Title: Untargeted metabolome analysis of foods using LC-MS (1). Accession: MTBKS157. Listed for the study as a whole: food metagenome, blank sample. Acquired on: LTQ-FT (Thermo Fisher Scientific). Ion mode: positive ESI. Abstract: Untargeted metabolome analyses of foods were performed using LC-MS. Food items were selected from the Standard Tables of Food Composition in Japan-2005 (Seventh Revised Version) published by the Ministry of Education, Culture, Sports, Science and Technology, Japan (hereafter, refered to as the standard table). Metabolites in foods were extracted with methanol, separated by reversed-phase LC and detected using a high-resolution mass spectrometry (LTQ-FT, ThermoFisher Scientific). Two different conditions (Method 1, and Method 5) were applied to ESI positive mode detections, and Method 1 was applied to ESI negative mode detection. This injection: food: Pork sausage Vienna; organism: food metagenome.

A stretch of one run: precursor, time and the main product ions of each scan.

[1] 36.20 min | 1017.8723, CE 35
large (>30%): 812.7933	986.0671
medium (10-30%): 465.7524	819.0299	854.4816	914.4008	921.0884	964.3558	974.7366	987.9849

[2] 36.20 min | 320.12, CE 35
large (>30%): 302.1158
medium (10-30%): 204.9996	274.1404	284.0791	285.1517
small (<10%): 245.1823

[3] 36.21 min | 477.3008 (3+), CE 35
large (>30%): 610.6493
medium (10-30%): 439.8467
small (<10%): 407.4183

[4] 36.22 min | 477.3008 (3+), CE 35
large (>30%): 439.9747	610.4726	611.1002
medium (10-30%): 407.4756
small (<10%): 211.0505

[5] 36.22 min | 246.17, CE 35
large (>30%): 187.1083

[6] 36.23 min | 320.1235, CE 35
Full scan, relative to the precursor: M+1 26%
large (>30%): 302.1317
medium (10-30%): 205.0565	274.1667	284.0941	285.0970
small (<10%): 260.1127

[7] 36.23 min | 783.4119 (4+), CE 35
large (>30%): 719.0134	978.8679	1077.9780	1078.8489
medium (10-30%): 713.1011	719.6441	976.4514	1068.9780	1941.3630	1986.1056

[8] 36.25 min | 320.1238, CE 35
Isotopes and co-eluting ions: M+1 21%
large (>30%): 284.0622	302.1070
medium (10-30%): 204.9964	274.1021	285.1298
small (<10%): 188.1024	245.0966

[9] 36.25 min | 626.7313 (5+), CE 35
large (>30%): 539.5674	719.0499
medium (10-30%): 479.7507	1818.5221	1999.6691
small (<10%): 465.7579	652.8257	712.9910	958.5471	959.6109

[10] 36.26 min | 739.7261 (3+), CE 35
large (>30%): 679.7004	960.5237	961.2556
medium (10-30%): 678.6998	784.7400	925.9026	1018.9043	1944.9749	1959.6707	1987.7706

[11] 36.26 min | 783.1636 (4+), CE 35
large (>30%): 719.1092	1077.6267	1078.3730	1987.5427
medium (10-30%): 653.0870	712.8847	976.4849	978.7547	1068.9607	1982.3820

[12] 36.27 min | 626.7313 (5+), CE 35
large (>30%): 539.5267	718.9953	1887.4967	1972.3063
medium (10-30%): 479.8129	480.5274	617.4991	719.7039	958.6368	1983.0565
